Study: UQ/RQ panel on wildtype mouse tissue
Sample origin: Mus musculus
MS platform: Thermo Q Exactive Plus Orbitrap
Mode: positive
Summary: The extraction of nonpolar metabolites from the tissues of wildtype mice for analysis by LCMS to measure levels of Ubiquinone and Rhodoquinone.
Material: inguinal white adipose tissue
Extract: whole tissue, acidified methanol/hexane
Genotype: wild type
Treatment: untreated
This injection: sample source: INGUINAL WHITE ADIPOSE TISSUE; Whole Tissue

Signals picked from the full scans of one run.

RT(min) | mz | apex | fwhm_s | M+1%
9.71 | 821.6 | 1.7e4 | 4 | -
9.71 | 688.7 | 1.6e4 | 1 | -
9.71 | 699.7 | 1.5e4 | 1 | -
9.71 | 675.7 | 1.5e4 | 1 | -
9.71 | 692.9 | 1.5e4 | 2 | -
9.71 | 798.6 | 1.5e4 | 3 | -
9.71 | 763.6 | 1.4e4 | 3 | -
9.71 | 651.5 | 1.4e4 | 2 | -
9.71 | 628.0 | 1.3e4 | 1 | -
9.71 | 704.7 | 9.9e3 | 2 | -
9.72 | 648.7 | 2.9e4 | 1 | 58
9.72 | 678.6 | 2.3e4 | 2 | -
9.72 | 835.6 | 2.3e4 | 3 | -
9.72 | 677.7 | 2.0e4 | 2 | -
9.72 | 657.7 | 1.9e4 | 2 | -
9.72 | 661.7 | 1.7e4 | 2 | -
9.72 | 725.7 | 1.6e4 | 1 | -
9.72 | 707.7 | 1.6e4 | 1 | -
9.72 | 829.6 | 1.6e4 | 3 | -
9.72 | 605.5 | 1.4e4 | 3 | -
9.72 | 849.6 | 1.4e4 | 3 | 70
9.72 | 728.7 | 1.4e4 | 2 | -
9.72 | 854.6 | 1.2e4 | 5 | -
9.72 | 617.7 | 1.2e4 | 1 | -
9.72 | 764.7 | 1.2e4 | 1 | -
9.72 | 685.7 | 1.2e4 | 2 | -
9.72 | 748.7 | 1.2e4 | 2 | -
9.72 | 619.7 | 1.2e4 | 1 | -
9.72 | 694.6 | 1.2e4 | 5 | -
9.72 | 852.7 | 1.1e4 | 2 | -
9.72 | 778.7 | 1.1e4 | 2 | -
9.72 | 781.6 | 1.1e4 | 5 | -
9.72 | 734.7 | 1.1e4 | 2 | -
9.72 | 616.6 | 1.0e4 | 2 | -
9.72 | 736.7 | 1.0e4 | 2 | -
9.72 | 702.7 | 9.0e3 | 2 | -
9.72 | 755.6 | 8.9e3 | 1 | -
9.72 | 631.8 | 3.8e4 | 1 | -
9.72 | 623.7 | 3.4e4 | 2 | 64
9.72 | 622.7 | 3.3e4 | 2 | -
9.72 | 891.7 | 3.2e4 | 1 | -
9.72 | 898.8 | 2.7e4 | 1 | -
9.72 | 612.6 | 2.7e4 | 2 | 41
9.72 | 689.7 | 2.5e4 | 2 | -
9.72 | 676.7 | 2.4e4 | 1 | -
9.72 | 688.7 | 2.4e4 | 2 | -
9.72 | 630.8 | 2.1e4 | 1 | -
9.72 | 606.8 | 2.1e4 | 1 | -
9.72 | 796.6 | 2.0e4 | 3 | 78
9.72 | 681.7 | 1.9e4 | 1 | 36
9.72 | 660.7 | 1.7e4 | 1 | -
9.72 | 828.6 | 1.6e4 | 2 | -
9.72 | 803.6 | 1.6e4 | 5 | -
9.72 | 715.7 | 1.6e4 | 1 | -
9.72 | 843.7 | 1.5e4 | 3 | -
9.72 | 608.8 | 1.5e4 | 2 | 57
9.72 | 705.7 | 1.5e4 | 2 | -
9.72 | 693.7 | 1.5e4 | 1 | -
9.72 | 716.7 | 1.5e4 | 1 | -
9.72 | 687.7 | 1.4e4 | 2 | -
9.72 | 653.8 | 1.3e4 | 2 | -
9.72 | 611.8 | 1.3e4 | 1 | -
9.72 | 804.6 | 1.3e4 | 3 | -
9.72 | 667.7 | 1.3e4 | 2 | -
9.72 | 784.6 | 1.3e4 | 4 | -
9.72 | 698.7 | 1.3e4 | 1 | -
9.72 | 714.7 | 1.2e4 | 2 | -
9.72 | 724.7 | 1.2e4 | 2 | -
9.72 | 602.7 | 1.1e4 | 2 | -
9.72 | 732.6 | 1.1e4 | 5 | -
9.72 | 730.6 | 1.1e4 | 2 | -
9.72 | 656.8 | 1.0e4 | 2 | -
9.72 | 642.7 | 9.4e3 | 1 | -
9.72 | 673.7 | 8.9e3 | 2 | -
9.72 | 621.7 | 2.7e4 | 2 | 27
9.72 | 625.4 | 2.7e4 | 2 | -
9.72 | 690.7 | 2.4e4 | 2 | 31
9.72 | 658.7 | 2.3e4 | 2 | 67
9.72 | 647.7 | 2.3e4 | 1 | -
9.72 | 658.0 | 2.3e4 | 1 | -
9.72 | 818.6 | 2.0e4 | 6 | -
9.72 | 762.6 | 2.0e4 | 9 | -
9.72 | 635.8 | 1.8e4 | 2 | -
9.72 | 830.6 | 1.7e4 | 3 | -
9.72 | 826.6 | 1.7e4 | 2 | -
9.72 | 871.7 | 1.5e4 | 1 | -
9.72 | 727.7 | 1.4e4 | 2 | -
9.72 | 665.5 | 1.4e4 | 2 | -
9.72 | 709.7 | 1.2e4 | 3 | -
9.72 | 651.7 | 1.2e4 | 1 | -
9.72 | 650.7 | 1.2e4 | 1 | -
9.72 | 671.7 | 1.2e4 | 2 | -
9.72 | 615.7 | 1.1e4 | 2 | -
9.72 | 735.7 | 1.1e4 | 1 | -
9.72 | 721.7 | 1.1e4 | 2 | -
9.72 | 609.8 | 1.0e4 | 3 | 51
9.72 | 876.6 | 9.7e3 | 1 | -
9.72 | 612.6 | 2.7e4 | 2 | -
9.72 | 789.6 | 2.4e4 | 5 | -
9.72 | 920.7 | 2.1e4 | 1 | -
9.72 | 699.8 | 2.0e4 | 1 | -
9.72 | 662.7 | 1.7e4 | 1 | -
9.72 | 680.7 | 1.6e4 | 1 | -
9.72 | 620.8 | 1.5e4 | 2 | -
9.72 | 687.7 | 1.5e4 | 2 | -
9.72 | 840.7 | 1.4e4 | 1 | -
9.72 | 779.7 | 1.3e4 | 2 | -
9.72 | 698.7 | 1.2e4 | 2 | -
9.72 | 928.8 | 1.2e4 | 4 | -
9.72 | 710.7 | 1.2e4 | 2 | -
9.72 | 792.7 | 1.1e4 | 1 | -
9.72 | 739.7 | 1.0e4 | 2 | -
9.72 | 753.7 | 1.0e4 | 2 | -
9.72 | 719.7 | 1.0e4 | 2 | -
9.72 | 654.7 | 9.9e3 | 2 | -
9.72 | 619.7 | 9.9e3 | 2 | -
9.72 | 751.7 | 9.4e3 | 1 | -
9.73 | 631.7 | 3.3e4 | 1 | -
9.73 | 816.7 | 2.1e4 | 3 | -
9.73 | 922.8 | 2.0e4 | 1 | -
9.73 | 627.8 | 2.0e4 | 2 | 62
9.73 | 700.8 | 1.9e4 | 2 | 60
9.73 | 915.7 | 1.9e4 | 1 | -
9.73 | 604.8 | 1.7e4 | 1 | -
9.73 | 847.6 | 1.7e4 | 4 | 85
9.73 | 846.6 | 1.7e4 | 2 | -
9.73 | 726.7 | 1.6e4 | 2 | -
9.73 | 844.7 | 1.6e4 | 3 | -
9.73 | 661.7 | 1.5e4 | 2 | -
9.73 | 855.7 | 1.5e4 | 2 | 77
9.73 | 643.8 | 1.4e4 | 2 | -
9.73 | 806.6 | 1.4e4 | 7 | -
9.73 | 757.7 | 1.4e4 | 2 | -
9.73 | 641.7 | 1.4e4 | 2 | -
9.73 | 808.6 | 1.3e4 | 4 | -
9.73 | 886.7 | 1.3e4 | 2 | -
9.73 | 740.7 | 1.2e4 | 2 | -
9.73 | 657.0 | 1.1e4 | 1 | -
9.73 | 774.7 | 1.1e4 | 1 | -
9.73 | 649.7 | 1.1e4 | 1 | -
9.73 | 833.6 | 1.1e4 | 12 | -
9.73 | 731.6 | 1.1e4 | 1 | -
9.73 | 878.7 | 1.0e4 | 5 | -
9.73 | 741.7 | 1.0e4 | 2 | -
9.73 | 722.7 | 1.0e4 | 2 | -
9.73 | 743.7 | 9.6e3 | 2 | -
9.73 | 656.7 | 9.5e3 | 2 | -
9.73 | 665.8 | 9.1e3 | 2 | -
9.73 | 703.7 | 9.1e3 | 1 | -
9.73 | 664.5 | 2.9e4 | 3 | 37
9.73 | 625.8 | 2.5e4 | 2 | -
9.73 | 626.8 | 2.3e4 | 2 | -
9.73 | 647.7 | 2.1e4 | 1 | 39
9.73 | 706.7 | 2.0e4 | 2 | -
9.73 | 678.7 | 1.7e4 | 1 | -
9.73 | 708.7 | 1.6e4 | 2 | -
9.73 | 845.6 | 1.6e4 | 3 | -
9.73 | 629.8 | 1.5e4 | 2 | -
9.73 | 692.7 | 1.4e4 | 2 | -
9.73 | 672.7 | 1.4e4 | 2 | 68
9.73 | 801.6 | 1.3e4 | 2 | -
9.73 | 747.7 | 1.3e4 | 2 | -
9.73 | 772.6 | 1.3e4 | 2 | -
9.73 | 693.8 | 1.3e4 | 2 | -
9.73 | 946.6 | 1.2e4 | 1 | -
9.73 | 615.8 | 1.2e4 | 2 | -
9.73 | 639.7 | 1.1e4 | 3 | -
9.73 | 655.8 | 1.1e4 | 3 | -
9.73 | 628.7 | 1.1e4 | 2 | -
9.73 | 723.7 | 1.1e4 | 2 | -
9.73 | 822.6 | 1.1e4 | 2 | -
9.73 | 744.6 | 1.1e4 | 9 | -
9.73 | 899.7 | 9.8e3 | 3 | -
9.73 | 645.8 | 8.9e3 | 1 | -
9.73 | 691.7 | 1.9e4 | 2 | -
9.73 | 602.8 | 1.8e4 | 2 | -
9.73 | 671.8 | 1.6e4 | 2 | -
9.73 | 660.7 | 1.4e4 | 1 | -
9.73 | 695.7 | 1.4e4 | 3 | -
9.73 | 824.6 | 1.3e4 | 2 | -
9.73 | 637.8 | 1.3e4 | 2 | -
9.73 | 832.6 | 1.3e4 | 3 | -
9.73 | 618.8 | 1.2e4 | 2 | -
9.73 | 718.7 | 1.2e4 | 2 | -
9.73 | 807.6 | 1.2e4 | 3 | -
9.73 | 621.4 | 1.2e4 | 2 | -
9.73 | 729.7 | 1.2e4 | 2 | -
9.73 | 686.7 | 1.2e4 | 2 | -
9.73 | 654.8 | 1.1e4 | 2 | -
9.73 | 670.8 | 9.5e3 | 2 | -
9.73 | 860.6 | 9.3e3 | 2 | -
9.73 | 756.7 | 1.6e4 | 2 | -
9.73 | 917.7 | 1.6e4 | 2 | -
9.73 | 616.8 | 1.4e4 | 2 | -
9.73 | 862.6 | 1.4e4 | 3 | -
9.73 | 767.7 | 1.3e4 | 1 | 67
9.73 | 613.8 | 1.2e4 | 1 | -
9.73 | 880.6 | 1.2e4 | 2 | -
9.73 | 780.6 | 1.1e4 | 3 | -
9.73 | 682.7 | 1.1e4 | 3 | -
9.73 | 742.7 | 1.1e4 | 3 | -
9.73 | 642.7 | 1.0e4 | 1 | -
9.73 | 949.6 | 9.7e3 | 1 | -
9.73 | 614.9 | 9.6e3 | 3 | -
9.73 | 852.7 | 8.8e3 | 1 | -
9.74 | 658.0 | 1.8e4 | 1 | 45
9.74 | 619.8 | 1.6e4 | 1 | 51
9.74 | 866.7 | 1.3e4 | 1 | -
9.74 | 843.7 | 1.1e4 | 2 | -
9.74 | 754.7 | 9.0e3 | 2 | -
9.74 | 636.8 | 1.5e4 | 1 | -
9.74 | 617.8 | 1.4e4 | 3 | -
9.74 | 652.8 | 1.1e4 | 1 | -
9.74 | 712.7 | 9.1e3 | 3 | -
9.74 | 673.7 | 9.0e3 | 1 | -
9.74 | 614.7 | 2.0e4 | 3 | 46
9.74 | 815.7 | 1.5e4 | 3 | -
9.74 | 605.0 | 1.2e4 | 1 | -
9.74 | 669.8 | 1.1e4 | 3 | -
9.74 | 664.7 | 9.7e3 | 2 | -
9.74 | 716.7 | 9.4e3 | 2 | -
9.74 | 674.7 | 9.0e3 | 3 | -
9.74 | 612.8 | 8.9e3 | 2 | -
9.74 | 895.7 | 3.5e4 | 1 | 51
9.74 | 669.5 | 2.0e4 | 1 | -
9.74 | 871.7 | 1.7e4 | 1 | -
9.74 | 911.7 | 1.6e4 | 2 | -
9.74 | 618.8 | 1.1e4 | 1 | -
9.74 | 900.8 | 1.1e4 | 2 | -
9.74 | 853.7 | 1.0e4 | 2 | -
9.74 | 607.8 | 1.0e4 | 2 | 55
9.75 | 601.5 | 4.3e4 | 1 | 45
9.75 | 872.7 | 3.0e4 | 6 | 60
9.75 | 605.6 | 4.0e4 | 3 | -
9.75 | 759.6 | 1.1e4 | 4 | -
9.75 | 612.7 | 1.8e4 | 3 | -
9.75 | 614.6 | 1.7e4 | 1 | -
9.75 | 944.5 | 9.3e3 | 2 | -
9.75 | 813.6 | 1.3e4 | 10 | -
9.76 | 786.6 | 2.9e4 | 8 | -
9.76 | 604.6 | 1.6e4 | 1 | -
9.76 | 816.7 | 1.3e4 | 1 | -
9.76 | 634.5 | 9.1e3 | 3 | -
9.76 | 701.4 | 1.6e4 | 4 | 30
9.76 | 787.6 | 1.5e4 | 3 | -
9.76 | 675.5 | 1.2e4 | 2 | -
9.77 | 758.6 | 1.6e4 | 3 | -
9.77 | 734.6 | 3.7e4 | 6 | 46
9.77 | 703.5 | 1.2e4 | 3 | -
9.77 | 816.7 | 1.1e4 | 1 | -
9.77 | 846.6 | 1.3e4 | 1 | -
9.78 | 813.7 | 1.2e4 | 7 | 49
9.78 | 840.6 | 2.3e4 | 15 | -
9.78 | 606.6 | 2.1e4 | 1 | -
9.78 | 838.6 | 1.7e4 | 13 | 58
9.78 | 761.6 | 3.7e4 | 5 | -
9.78 | 846.6 | 1.0e4 | 1 | -
9.79 | 836.5 | 3.0e4 | 10 | -
9.79 | 603.5 | 3.0e4 | 2 | -
9.79 | 675.5 | 9.8e3 | 6 | -
9.79 | 758.6 | 1.3e4 | 2 | -
9.80 | 814.6 | 1.6e4 | 11 | -
9.80 | 844.6 | 1.2e4 | 12 | -
9.80 | 610.2 | 9.9e3 | 7 | -
9.80 | 816.7 | 9.7e3 | 1 | -
9.80 | 604.6 | 1.1e4 | 1 | -
9.81 | 815.7 | 1.6e4 | 16 | 54
9.81 | 818.6 | 1.2e4 | 2 | 51
9.81 | 788.6 | 2.2e4 | 2 | -
9.82 | 846.6 | 1.0e4 | 2 | -
9.82 | 627.5 | 3.7e4 | 13 | 44
9.82 | 787.6 | 9.5e3 | 3 | -
9.82 | 603.5 | 2.7e4 | 4 | -
9.83 | 846.6 | 9.6e3 | 1 | -
9.83 | 788.6 | 2.0e4 | 3 | 39
9.83 | 758.6 | 1.2e4 | 3 | -
9.84 | 818.6 | 1.2e4 | 1 | -
9.86 | 605.6 | 3.6e4 | 2 | -
9.86 | 791.6 | 3.3e4 | 4 | -
9.87 | 604.5 | 9.1e3 | 1 | -
9.88 | 846.6 | 9.5e3 | 1 | -
9.88 | 818.6 | 1.2e4 | 4 | -
9.90 | 603.5 | 2.2e4 | 4 | -
9.90 | 787.6 | 9.7e3 | 3 | -
9.91 | 605.5 | 3.3e4 | 1 | -
9.91 | 603.6 | 2.0e4 | 2 | 56
9.91 | 758.6 | 1.0e4 | 4 | -
9.92 | 606.6 | 1.5e4 | 3 | -
9.94 | 761.6 | 2.5e4 | 3 | -
9.94 | 604.5 | 9.2e3 | 2 | -
9.94 | 605.5 | 3.4e4 | 1 | 39
9.94 | 789.6 | 9.1e3 | 5 | -
9.95 | 603.5 | 2.3e4 | 2 | -
9.96 | 605.5 | 3.1e4 | 1 | -
9.96 | 788.6 | 1.8e4 | 7 | -
9.97 | 604.5 | 9.8e3 | 2 | -
9.98 | 605.5 | 3.3e4 | 1 | -
9.98 | 761.6 | 2.2e4 | 6 | -
9.98 | 611.2 | 1.0e4 | 11 | -
9.99 | 605.5 | 2.6e4 | 1 | -
10.00 | 603.5 | 2.0e4 | 1 | -
10.00 | 610.2 | 1.6e4 | 10 | -
10.01 | 603.5 | 1.6e4 | 1 | -
10.01 | 909.5 | 1.3e4 | 3 | 64
10.02 | 771.5 | 1.2e4 | 5 | 49
10.02 | 812.5 | 2.1e4 | 23 | -
10.03 | 614.8 | 1.1e4 | 1 | 41
10.03 | 634.9 | 1.1e4 | 1 | -
10.03 | 644.8 | 8.9e3 | 2 | -
10.03 | 782.6 | 1.3e4 | 6 | -
10.04 | 620.4 | 1.1e4 | 1 | -
10.05 | 815.7 | 1.0e4 | 1 | -
10.06 | 605.5 | 2.1e4 | 1 | -
10.06 | 720.6 | 1.2e4 | 30 | -
10.07 | 603.5 | 1.9e4 | 1 | -
10.07 | 815.7 | 1.3e4 | 2 | -
10.07 | 606.5 | 9.9e3 | 1 | -
10.08 | 605.5 | 2.5e4 | 1 | 47
10.09 | 603.5 | 2.1e4 | 2 | 37
10.10 | 612.2 | 9.6e3 | 14 | -
10.10 | 788.6 | 1.5e4 | 5 | -
10.11 | 610.2 | 2.1e4 | 8 | -
10.11 | 605.5 | 2.9e4 | 1 | 39
10.11 | 759.2 | 1.1e4 | 10 | -
10.12 | 611.2 | 1.3e4 | 6 | -
10.13 | 605.5 | 2.9e4 | 1 | -
10.13 | 663.5 | 2.1e4 | 9 | -
10.13 | 603.5 | 1.8e4 | 1 | -
10.13 | 788.6 | 1.8e4 | 8 | -
10.15 | 663.5 | 2.2e4 | 2 | -
10.15 | 612.2 | 1.2e4 | 9 | -
10.16 | 610.2 | 1.9e4 | 2 | -
10.16 | 836.5 | 1.6e4 | 7 | -
10.16 | 605.5 | 2.8e4 | 3 | 48
10.18 | 818.6 | 1.4e4 | 21 | -
10.18 | 603.5 | 2.1e4 | 3 | -
10.19 | 601.5 | 1.4e4 | 19 | -
10.19 | 606.6 | 1.3e4 | 2 | -
10.20 | 605.5 | 2.8e4 | 1 | -
10.21 | 907.3 | 8.9e3 | 2 | -
10.21 | 980.3 | 1.3e4 | 1 | -
10.21 | 603.5 | 2.3e4 | 2 | 44
10.22 | 610.2 | 1.9e4 | 2 | -
10.22 | 764.5 | 2.2e4 | 37 | -
10.22 | 611.2 | 1.4e4 | 7 | -
10.23 | 605.5 | 3.1e4 | 2 | 42
10.23 | 603.5 | 1.7e4 | 2 | -
10.24 | 836.5 | 1.6e4 | 7 | -
10.24 | 606.6 | 1.3e4 | 3 | -
10.24 | 788.6 | 2.0e4 | 4 | -
10.25 | 761.6 | 2.5e4 | 12 | -
10.25 | 758.6 | 1.3e4 | 22 | -
10.25 | 605.5 | 2.7e4 | 3 | -
10.27 | 760.6 | 4.7e4 | 1 | -
10.28 | 603.5 | 2.0e4 | 1 | -
10.28 | 610.2 | 2.0e4 | 8 | -
10.28 | 815.7 | 1.8e4 | 34 | 48
10.29 | 603.5 | 2.0e4 | 4 | -
10.30 | 844.6 | 9.7e3 | 18 | -
10.30 | 604.5 | 9.6e3 | 3 | -
10.30 | 760.6 | 4.8e4 | 1 | -
10.30 | 605.5 | 2.6e4 | 1 | 48
10.31 | 788.6 | 2.0e4 | 14 | -
10.32 | 605.5 | 2.7e4 | 1 | -
10.33 | 611.2 | 1.3e4 | 4 | -
10.33 | 982.3 | 1.1e4 | 1 | -
10.33 | 907.3 | 1.1e4 | 1 | -
10.34 | 765.5 | 1.3e4 | 29 | -
10.34 | 605.5 | 2.4e4 | 2 | -
10.35 | 836.5 | 1.5e4 | 5 | -
10.35 | 605.5 | 2.4e4 | 1 | -
10.36 | 872.7 | 1.1e4 | 9 | -
10.36 | 813.7 | 1.0e4 | 5 | -
10.36 | 605.5 | 2.6e4 | 1 | -
10.37 | 908.3 | 9.6e3 | 2 | 50
10.37 | 906.3 | 1.2e4 | 2 | -
10.38 | 981.3 | 9.9e3 | 2 | 88
10.38 | 605.5 | 2.5e4 | 2 | -
10.39 | 612.2 | 1.1e4 | 4 | -
10.39 | 834.6 | 1.0e4 | 22 | -
10.40 | 603.5 | 1.9e4 | 5 | -
10.40 | 664.5 | 2.5e4 | 25 | -
10.41 | 836.5 | 1.3e4 | 1 | -
10.41 | 663.5 | 2.8e4 | 17 | -
10.41 | 816.7 | 9.3e3 | 3 | -
10.42 | 605.5 | 2.6e4 | 2 | 48
10.43 | 610.2 | 2.1e4 | 3 | 60
10.43 | 740.5 | 9.6e3 | 17 | -
10.43 | 644.5 | 9.3e3 | 19 | -
10.44 | 816.7 | 9.2e3 | 2 | -
10.44 | 605.5 | 2.6e4 | 1 | -
10.45 | 605.5 | 2.5e4 | 1 | -
10.45 | 612.2 | 1.1e4 | 23 | -
10.47 | 605.5 | 2.6e4 | 1 | -
10.47 | 663.5 | 2.9e4 | 2 | -
10.47 | 603.5 | 1.7e4 | 4 | -
10.48 | 610.2 | 2.0e4 | 1 | -
10.48 | 620.4 | 1.7e4 | 72 | -
10.48 | 758.6 | 1.1e4 | 24 | -
10.49 | 812.5 | 1.4e4 | 35 | -
